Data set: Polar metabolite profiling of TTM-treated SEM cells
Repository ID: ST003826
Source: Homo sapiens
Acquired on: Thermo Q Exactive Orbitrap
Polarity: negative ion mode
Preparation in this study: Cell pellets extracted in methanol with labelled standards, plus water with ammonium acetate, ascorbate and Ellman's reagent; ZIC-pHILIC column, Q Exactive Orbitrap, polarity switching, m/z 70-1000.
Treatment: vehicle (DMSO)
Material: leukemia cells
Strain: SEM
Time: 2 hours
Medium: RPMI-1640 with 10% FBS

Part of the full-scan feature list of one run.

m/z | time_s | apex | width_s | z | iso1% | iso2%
453.088 | 736 | 9.6e5 | 34 | 1 | 18 | -
277.019 | 736 | 8.4e5 | 22 | - | - | -
294.993 | 736 | 5.6e5 | 28 | - | - | -
372.970 | 736 | 2.5e5 | 27 | - | - | -
358.077 | 736 | 2.0e5 | 12 | - | - | -
376.061 | 736 | 2.0e5 | 20 | - | - | -
382.062 | 736 | 2.0e5 | 13 | - | - | -
278.015 | 737 | 1.4e6 | 22 | 1 | 11 | -
263.040 | 737 | 1.2e6 | 54 | - | - | -
277.056 | 737 | 2.9e5 | 54 | - | - | -
262.952 | 737 | 2.4e5 | 24 | - | - | -
171.910 | 737 | 2.2e5 | 17 | - | - | -
163.113 | 738 | 2.5e5 | 380 | - | - | -
154.014 | 739 | 1.7e6 | 20 | - | - | -
417.067 | 739 | 4.1e5 | 72 | - | - | -
389.984 | 739 | 3.0e5 | 36 | - | - | -
420.078 | 739 | 2.5e5 | 31 | - | - | -
114.056 | 739 | 1.9e5 | 39 | - | - | -
353.072 | 740 | 1.4e6 | 22 | 1 | 12 | -
375.057 | 740 | 1.1e6 | 67 | - | - | -
390.981 | 740 | 1.1e6 | 45 | - | - | -
302.051 | 740 | 9.9e5 | 22 | - | - | -
285.025 | 740 | 8.2e5 | 26 | - | - | -
155.035 | 740 | 6.2e5 | 15 | - | - | -
193.035 | 740 | 4.7e5 | 74 | - | - | -
384.057 | 740 | 2.8e5 | 66 | - | - | -
286.056 | 740 | 2.5e5 | 49 | - | - | -
374.072 | 740 | 2.4e5 | 70 | - | - | -
251.029 | 740 | 2.2e5 | 13 | - | - | -
198.012 | 740 | 2.1e5 | 18 | - | - | -
215.019 | 742 | 1.8e6 | 17 | 1 | 10 | -
357.046 | 742 | 6.8e5 | 117 | - | - | -
378.067 | 742 | 3.2e5 | 21 | - | - | -
477.087 | 742 | 2.9e5 | 47 | - | - | -
465.088 | 742 | 2.8e5 | 38 | - | - | -
245.030 | 743 | 3.1e6 | 18 | 1 | 11 | -
289.056 | 743 | 5.7e5 | 41 | - | - | -
197.983 | 743 | 5.6e5 | 19 | - | - | -
139.993 | 743 | 2.3e5 | 34 | - | - | -
237.025 | 744 | 2.0e6 | 18 | 1 | 10 | -
197.976 | 744 | 4.2e5 | 26 | - | - | -
206.030 | 744 | 3.7e5 | 32 | - | - | -
108.992 | 744 | 2.9e5 | 34 | - | - | -
386.072 | 744 | 2.5e5 | 21 | - | - | -
125.002 | 745 | 2.8e5 | 29 | - | - | -
200.985 | 745 | 2.6e5 | 24 | - | - | -
164.028 | 745 | 2.2e5 | 45 | - | - | -
89.024 | 746 | 8.3e5 | 326 | - | - | -
152.989 | 746 | 5.9e5 | 66 | - | - | -
259.045 | 746 | 5.8e5 | 72 | - | - | -
168.984 | 746 | 5.1e5 | 241 | - | - | -
409.062 | 746 | 4.6e5 | 53 | - | - | -
197.996 | 746 | 3.7e5 | 8 | - | - | -
264.035 | 746 | 2.5e5 | 39 | - | - | -
219.968 | 746 | 2.4e5 | 20 | - | - | -
314.006 | 746 | 2.0e5 | 62 | - | - | -
286.919 | 748 | 2.1e6 | 41 | 1 | 9 | 45
352.052 | 748 | 1.2e6 | 41 | - | - | -
410.093 | 748 | 8.3e5 | 18 | - | - | -
108.004 | 748 | 4.9e5 | 18 | - | - | -
136.994 | 748 | 4.9e5 | 21 | - | - | -
230.030 | 748 | 2.9e5 | 26 | - | - | -
447.077 | 748 | 2.8e5 | 84 | - | - | -
157.050 | 748 | 2.6e5 | 75 | - | - | -
383.083 | 748 | 2.5e5 | 26 | - | - | -
161.045 | 748 | 2.4e5 | 92 | - | - | -
411.077 | 748 | 2.3e5 | 49 | - | - | -
330.046 | 749 | 2.0e6 | 20 | 1 | 15 | -
213.004 | 749 | 6.4e5 | 33 | - | - | -
297.911 | 749 | 4.6e5 | 22 | - | - | -
204.015 | 749 | 4.2e5 | 14 | - | - | -
198.986 | 749 | 3.0e5 | 20 | - | - | -
326.925 | 749 | 2.9e5 | 41 | - | - | -
151.993 | 749 | 2.5e5 | 29 | - | - | -
316.039 | 749 | 2.4e5 | 50 | - | - | -
122.991 | 749 | 2.1e5 | 37 | - | - | -
290.023 | 749 | 2.0e5 | 27 | - | - | -
177.004 | 750 | 2.0e6 | 13 | - | - | -
257.030 | 750 | 1.1e6 | 47 | - | - | -
229.035 | 750 | 7.8e5 | 33 | - | - | -
110.991 | 750 | 3.6e5 | 39 | - | - | -
241.035 | 750 | 3.6e5 | 54 | - | - | -
125.006 | 750 | 2.8e5 | 30 | - | - | -
461.057 | 750 | 2.7e5 | 120 | - | - | -
289.020 | 753 | 1.6e6 | 24 | - | - | -
372.057 | 753 | 1.3e6 | 20 | 1 | 16 | -
319.066 | 753 | 3.4e5 | 57 | - | - | -
390.067 | 753 | 2.3e5 | 100 | - | - | -
127.003 | 755 | 1.4e6 | 20 | - | - | -
217.035 | 755 | 8.7e5 | 39 | - | - | -
273.061 | 755 | 5.3e5 | 22 | - | - | -
229.958 | 755 | 3.6e5 | 27 | - | - | -
211.024 | 755 | 3.4e5 | 122 | - | - | -
369.067 | 755 | 3.4e5 | 32 | - | - | -
185.045 | 755 | 3.1e5 | 45 | - | - | -
161.009 | 756 | 2.5e6 | 14 | 1 | 7 | -
271.045 | 757 | 3.7e5 | 47 | - | - | -
73.029 | 757 | 3.3e5 | 22 | - | - | -
432.078 | 758 | 2.0e5 | 67 | - | - | -
269.013 | 758 | 1.9e5 | 83 | - | - | -
